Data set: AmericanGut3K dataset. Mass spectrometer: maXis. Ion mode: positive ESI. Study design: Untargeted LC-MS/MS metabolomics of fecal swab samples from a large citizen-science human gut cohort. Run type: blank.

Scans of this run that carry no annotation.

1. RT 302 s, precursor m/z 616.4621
[117.090, 567] [165.004, 206] [168.002, 245] [204.971, 271]
[243.939, 316] [245.936, 999] [246.921, 470] [268.988, 226]
[269.941, 219] [274.925, 271] [285.954, 264] [287.945, 213]
[290.927, 354] [291.225, 219] [309.948, 380] [316.946, 232]
[349.956, 226] [371.965, 290] [393.978, 470] [411.992, 213]
[413.975, 425] [455.994, 213] [475.999, 483] [477.984, 380]
[540.005, 419] [599.444, 367] [601.118, 277] [616.456, 658]

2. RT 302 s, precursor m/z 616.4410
[166.077, 328] [175.137, 526] [212.916, 397] [226.906, 259]
[228.912, 275] [233.176, 252] [243.941, 656] [245.933, 640]
[246.912, 366] [250.913, 389] [269.939, 381] [274.933, 366]
[286.053, 282] [288.930, 442] [332.942, 381] [349.966, 420]
[351.964, 610] [393.965, 275] [411.986, 313] [413.971, 259]
[447.174, 351] [455.995, 252] [475.992, 275] [477.996, 450]
[540.001, 511] [558.024, 488] [576.885, 267] [599.420, 999]

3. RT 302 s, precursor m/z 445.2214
[192.927, 512] [195.042, 414] [221.090, 633] [325.175, 560]
[325.237, 633] [339.155, 950] [341.195, 999] [364.434, 682]
[391.935, 804] [396.037, 390] [399.178, 560] [399.222, 633]
[438.261, 755] [443.099, 439]

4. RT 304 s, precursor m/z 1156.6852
[184.171, 90] [212.163, 158] [213.169, 85] [214.084, 78]
[300.202, 80] [338.209, 165] [340.123, 82] [443.251, 209]
[488.270, 121] [513.090, 114] [538.320, 330] [539.270, 85]
[539.329, 129] [540.336, 99] [541.298, 75] [556.345, 187]
[583.345, 99] [601.354, 90] [665.217, 80] [669.425, 167]
[670.421, 126] [714.442, 97] [858.506, 131] [945.532, 242]
[946.545, 119] [1138.671, 102] [1141.534, 75] [1156.687, 999]

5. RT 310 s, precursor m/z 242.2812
[85.104, 88] [99.042, 57] [193.045, 63] [220.964, 49]
[242.285, 999]

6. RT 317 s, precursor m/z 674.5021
[117.089, 131] [117.995, 206] [128.952, 175] [144.066, 225]
[175.136, 506] [185.001, 150] [215.149, 225] [233.171, 194]
[297.980, 119] [331.202, 119] [387.226, 169] [407.302, 144]
[417.778, 169] [423.015, 112] [425.306, 112] [447.299, 125]
[519.486, 100] [522.982, 144] [528.172, 144] [599.414, 112]
[613.390, 200] [629.550, 156] [653.547, 144] [658.508, 206]
[670.912, 137] [672.256, 144] [674.512, 999]

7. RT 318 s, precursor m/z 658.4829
[101.089, 94] [117.091, 999] [118.092, 71] [136.920, 97]
[175.134, 730] [176.140, 298] [216.870, 75] [232.269, 58]
[233.178, 431] [291.213, 55] [292.191, 68] [313.045, 114]
[349.263, 65] [382.976, 58] [425.318, 62] [426.899, 62]
[473.176, 81] [483.355, 71] [484.353, 65] [514.800, 65]
[523.050, 58] [605.377, 52] [605.881, 84] [614.095, 75]

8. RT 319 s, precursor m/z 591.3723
[103.044, 66] [177.062, 45] [189.009, 61] [197.113, 45]
[263.830, 45] [277.950, 74] [298.171, 103] [311.216, 45]
[453.728, 47] [457.225, 82] [475.705, 71] [497.965, 47]
[501.954, 47] [533.037, 66] [545.049, 66] [545.348, 100]
[545.387, 71] [546.373, 76] [547.377, 71] [560.339, 53]
[572.316, 42] [573.057, 58] [591.369, 999]

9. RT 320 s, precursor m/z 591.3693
[169.135, 54] [171.093, 57] [190.083, 70] [209.029, 67]
[218.983, 57] [229.157, 57] [261.180, 62] [264.309, 72]
[293.211, 59] [303.149, 106] [310.040, 75] [316.123, 57]
[318.204, 108] [321.179, 65] [340.244, 57] [342.061, 70]
[355.000, 67] [402.971, 108] [427.951, 67] [431.820, 54]
[461.743, 70] [501.313, 49] [511.171, 49] [544.030, 67]
[545.352, 72] [546.386, 41] [570.716, 65] [591.370, 999]

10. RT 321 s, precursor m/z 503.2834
[199.092, 89] [259.117, 64] [265.964, 67] [344.998, 55]
[371.044, 44] [437.008, 83] [450.552, 50] [469.088, 69]
[470.937, 100] [482.090, 50] [501.356, 78] [503.282, 999]

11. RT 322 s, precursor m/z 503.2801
[190.966, 66] [213.980, 81] [222.021, 69] [229.005, 58]
[242.285, 83] [254.980, 60] [261.167, 72] [285.909, 55]
[311.186, 55] [330.164, 66] [344.162, 52] [360.244, 66]
[372.199, 52] [422.019, 63] [423.922, 95] [435.002, 66]
[438.989, 58] [457.276, 63] [458.168, 63] [459.145, 63]
[466.187, 63] [478.545, 107] [480.260, 95] [484.855, 63]
[485.026, 75] [490.554, 58] [495.089, 49] [503.278, 999]

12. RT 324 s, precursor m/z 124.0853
[83.058, 48] [97.064, 67] [99.948, 57] [113.963, 44]
[124.087, 999]
